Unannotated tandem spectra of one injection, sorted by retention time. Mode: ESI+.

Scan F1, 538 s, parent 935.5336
- 935.536  999
- 806.580  88
- 804.549  76
- 664.864  84
- 461.328  96
- 276.159  70
- 274.278  91
- 273.150  98
- 272.157  157
- 169.193  67

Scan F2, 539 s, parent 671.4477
- 669.529  910
- 563.374  587
- 448.301  342
- 447.293  999
- 389.252  350
- 331.206  330
- 279.263  304
- 233.175  608
- 175.133  491
- 173.117  354

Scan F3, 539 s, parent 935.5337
- 935.533  999
- 933.540  51
- 664.458  48
- 663.479  49
- 325.997  49
- 274.266  75
- 211.131  48
- 205.197  43
- 115.080  50
- 111.116  43

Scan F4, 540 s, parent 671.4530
- 671.448  999
- 669.520  436
- 564.369  221
- 447.290  307
- 389.253  294
- 331.223  217
- 311.271  304
- 233.174  304
- 175.134  337
- 157.100  235

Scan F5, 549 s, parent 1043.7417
- 687.434  104
- 686.440  528
- 685.434  999
- 383.135  42

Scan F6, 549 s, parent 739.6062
- 737.438  48
- 602.510  42
- 601.515  100
- 382.299  281
- 381.298  999
- 185.075  45
- 184.073  985

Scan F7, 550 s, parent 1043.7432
- 688.451  58
- 687.448  118
- 686.436  512
- 685.436  999
- 663.455  61
- 383.204  63
- 381.185  60
- 379.178  49
- 378.207  48
- 377.257  47

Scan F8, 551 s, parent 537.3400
- 537.337  999
- 535.324  161
- 425.218  215
- 296.159  113
- 282.278  179
- 260.132  154
- 254.141  402
- 236.126  530
- 213.076  196
- 191.105  131

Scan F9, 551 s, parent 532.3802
- 269.144  139
- 253.072  72
- 213.075  999
- 211.056  86
- 207.066  124
- 193.052  178
- 185.075  86
- 176.040  90
- 167.072  186
- 139.075  71

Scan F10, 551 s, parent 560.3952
- 560.387  999
- 558.496  77
- 428.239  98
- 370.238  101
- 338.192  80
- 337.114  84
- 319.152  80
- 241.101  78
- 240.101  92
- 239.097  153

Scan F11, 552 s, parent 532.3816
- 213.075  999
- 211.061  467
- 195.065  329
- 194.939  88
- 173.133  143
- 169.087  148
- 149.061  95
- 139.074  231
- 123.079  121
- 121.061  88

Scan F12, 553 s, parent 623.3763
- 623.370  999
- 621.501  158
- 621.374  176
- 567.324  160
- 540.005  294
- 521.401  143
- 477.988  172
- 265.104  202
- 239.091  209
- 237.238  163

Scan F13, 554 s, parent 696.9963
- 505.334  248
- 389.248  204
- 364.261  295
- 337.273  999
- 331.214  209
- 233.175  290
- 215.146  170
- 184.073  496
- 175.130  194
- 117.092  219

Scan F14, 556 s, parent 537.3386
- 537.338  999
- 535.323  440
- 478.320  93
- 477.329  413
- 425.213  150
- 365.194  201
- 236.127  132
- 235.173  145
- 213.076  237
- 177.053  102

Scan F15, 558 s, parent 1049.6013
- 1049.600  999
- 807.568  64
- 790.576  72
- 685.429  175
- 663.448  88
- 533.495  61
- 385.191  81
- 325.204  73
- 229.141  67
- 211.129  64

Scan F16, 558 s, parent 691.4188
- 691.417  594
- 688.435  51
- 563.378  56
- 185.078  102
- 184.073  999
- 175.135  69

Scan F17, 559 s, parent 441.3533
- 441.355  999
- 387.310  41
- 381.147  41
- 328.189  133
- 167.032  45
- 151.107  45
- 149.118  45
- 143.050  46
- 139.038  77
- 121.064  52

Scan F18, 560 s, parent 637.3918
- 637.393  939
- 635.399  118
- 635.368  130
- 465.238  115
- 311.299  128
- 292.155  161
- 283.260  128
- 271.117  190
- 212.098  175
- 211.096  999

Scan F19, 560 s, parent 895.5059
- 895.500  999
- 893.477  117
- 649.509  86
- 470.212  90
- 349.165  178
- 341.262  88
- 325.000  116
- 271.133  169
- 232.123  87
- 230.140  130

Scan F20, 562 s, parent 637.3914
- 637.396  829
- 635.376  355
- 465.247  143
- 325.167  97
- 271.115  120
- 259.139  140
- 251.097  184
- 212.098  118
- 211.096  999
- 209.080  134

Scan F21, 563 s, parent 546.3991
- 544.425  220
- 543.420  184
- 437.336  82
- 380.270  57
- 283.155  45
- 227.089  52
- 185.081  999
- 167.070  65
- 139.075  70
- 95.089  51

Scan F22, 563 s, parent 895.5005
- 895.497  999
- 892.498  194
- 835.502  106
- 756.545  104
- 470.218  167
- 409.193  150
- 349.162  220
- 231.129  114
- 184.069  368
- 177.096  107

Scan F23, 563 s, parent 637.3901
- 635.381  631
- 575.345  183
- 311.299  197
- 305.149  168
- 283.266  287
- 252.095  273
- 251.092  397
- 241.107  192
- 211.094  327
- 209.082  999

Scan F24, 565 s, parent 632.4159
- 632.410  999
- 630.396  181
- 573.426  111
- 573.388  114
- 572.395  213
- 460.265  151
- 308.144  154
- 251.093  225
- 249.107  87
- 209.079  214

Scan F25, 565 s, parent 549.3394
- 549.339  999
- 439.229  268
- 437.214  352
- 377.190  273
- 227.093  219
- 185.079  861
- 183.066  486
- 167.069  285
- 140.078  223
- 139.077  276

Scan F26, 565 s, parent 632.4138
- 632.414  999
- 630.400  198
- 572.390  505
- 521.284  72
- 516.327  100
- 310.157  74
- 308.151  302
- 290.141  91
- 251.093  432
- 209.084  120

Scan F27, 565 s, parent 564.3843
- 564.392  425
- 504.361  366
- 482.380  421
- 370.255  339
- 311.309  223
- 310.308  999
- 299.303  288
- 282.277  799
- 281.297  204
- 240.123  227

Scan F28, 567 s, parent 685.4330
- 685.433  999
- 665.463  62
- 609.393  48
- 553.342  47
- 552.328  38
- 496.257  58
- 495.269  31
- 495.229  30
- 297.280  31
- 117.090  36

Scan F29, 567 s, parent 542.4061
- 482.381  500
- 370.254  535
- 264.120  675
- 258.133  741
- 240.122  391
- 185.082  999
- 183.065  901
- 167.070  500
- 156.064  466
- 139.077  487

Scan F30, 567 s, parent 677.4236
- 677.424  999
- 663.451  168
- 617.404  133
- 607.392  183
- 551.330  301
- 495.266  290
- 311.262  80
- 293.138  88
- 275.125  61
- 247.131  67

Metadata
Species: Homo sapiens
Acquired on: maXis
Extract: ethyl acetate and methanol
Method: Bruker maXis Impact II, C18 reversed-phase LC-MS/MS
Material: sputum
Clinical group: cystic fibrosis
Data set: Longitudinal CF Sputum Samples
Tags: Cystic Fibrosis
